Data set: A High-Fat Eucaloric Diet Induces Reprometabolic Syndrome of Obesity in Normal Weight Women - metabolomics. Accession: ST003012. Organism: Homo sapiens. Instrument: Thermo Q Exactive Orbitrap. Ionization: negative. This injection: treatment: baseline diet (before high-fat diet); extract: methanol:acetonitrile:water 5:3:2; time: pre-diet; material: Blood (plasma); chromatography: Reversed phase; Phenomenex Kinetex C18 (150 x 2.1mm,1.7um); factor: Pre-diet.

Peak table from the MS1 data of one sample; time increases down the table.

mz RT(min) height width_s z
114.030 1.13 2.8e4 34 -
133.040 1.13 2.5e4 41 -
180.041 1.13 2.1e4 34 -
131.035 1.13 2.0e4 5 -
123.030 1.13 1.7e4 15 -
157.051 1.13 1.6e4 18 -
189.078 1.13 1.5e4 20 -
138.018 1.13 1.5e4 30 -
239.078 1.13 1.5e4 20 -
209.068 1.13 1.4e4 24 -
176.046 1.13 1.4e4 27 -
282.042 1.13 1.3e4 9 -
146.045 1.13 1.2e4 20 -
142.989 1.13 1.2e4 16 -
112.026 1.13 1.2e4 6 -
158.045 1.13 1.2e4 12 -
125.023 1.13 1.2e4 3 -
234.872 1.14 3.9e4 43 -
84.021 1.14 2.4e4 28 -
109.003 1.14 2.3e4 43 -
157.005 1.14 2.1e4 46 -
132.019 1.14 1.4e4 36 -
159.067 1.14 1.4e4 17 -
158.056 1.14 1.4e4 17 -
92.024 1.14 4.0e5 28 -
174.954 1.14 1.8e5 40 -
232.979 1.14 9.1e4 38 -
161.893 1.14 7.2e4 55 -
240.871 1.14 6.2e4 44 -
158.938 1.14 5.9e4 39 -
156.998 1.14 5.2e4 49 -
243.909 1.14 5.1e4 34 -
257.925 1.14 5.1e4 38 -
238.870 1.14 4.6e4 43 -
112.003 1.14 4.5e4 37 -
117.029 1.14 4.3e4 28 -
237.871 1.14 4.3e4 43 -
220.960 1.14 3.9e4 42 -
156.004 1.14 3.9e4 45 -
177.967 1.14 3.2e4 29 -
122.974 1.14 3.0e4 46 -
260.060 1.14 3.0e4 9 -
204.063 1.14 2.7e4 9 -
239.871 1.14 2.7e4 39 -
242.873 1.14 2.6e4 44 -
79.029 1.14 2.5e4 46 -
275.881 1.14 2.5e4 16 -
116.933 1.14 2.4e4 30 -
67.029 1.14 2.4e4 42 -
196.885 1.14 2.3e4 41 -
136.014 1.14 2.1e4 28 -
145.024 1.14 1.9e4 36 -
153.066 1.14 1.7e4 20 -
104.017 1.14 1.7e4 30 -
290.894 1.14 1.5e4 26 -
153.041 1.14 1.4e4 35 -
187.874 1.14 1.4e4 4 -
155.070 1.14 1.4e4 38 -
276.879 1.14 1.3e4 13 -
202.987 1.14 1.2e4 7 -
258.923 1.14 1.2e4 17 -
207.052 1.14 1.2e4 13 -
232.059 1.15 3.4e4 9 -
206.944 1.15 1.9e4 27 -
161.913 1.15 1.7e4 38 -
137.054 1.15 1.7e4 30 -
116.961 1.16 2.7e4 11 -
100.925 1.16 1.2e4 8 -
121.003 1.16 1.4e4 37 -
141.985 1.18 3.7e4 43 -
233.924 1.18 1.5e4 39 -
214.072 1.19 1.7e4 9 -
93.027 1.19 1.7e4 41 -
207.077 1.19 1.4e4 10 -
139.943 1.19 1.2e4 4 -
156.040 1.20 3.4e4 36 -
124.002 1.20 1.2e4 4 -
107.049 1.23 1.5e4 11 -
79.956 1.24 1.3e4 4 -
158.056 1.26 1.2e4 11 -
96.976 1.27 1.3e5 39 -
90.018 1.27 7.9e4 39 -
115.014 1.27 6.0e4 38 -
131.035 1.27 1.8e4 7 -
215.914 1.27 1.5e4 33 -
142.989 1.27 1.2e4 9 -
100.003 1.27 9.4e4 39 -
232.925 1.27 8.7e4 39 -
310.903 1.27 3.1e4 27 -
292.892 1.27 2.0e4 21 -
344.999 1.27 1.5e4 9 -
172.965 1.27 1.4e4 12 -
196.910 1.27 1.3e4 25 -
154.946 1.28 2.6e5 41 -
173.957 1.28 2.1e5 39 -
234.920 1.28 3.4e4 35 -
221.958 1.28 3.2e4 45 -
197.903 1.28 3.1e4 40 -
118.941 1.28 3.1e4 44 -
130.013 1.28 2.3e4 38 -
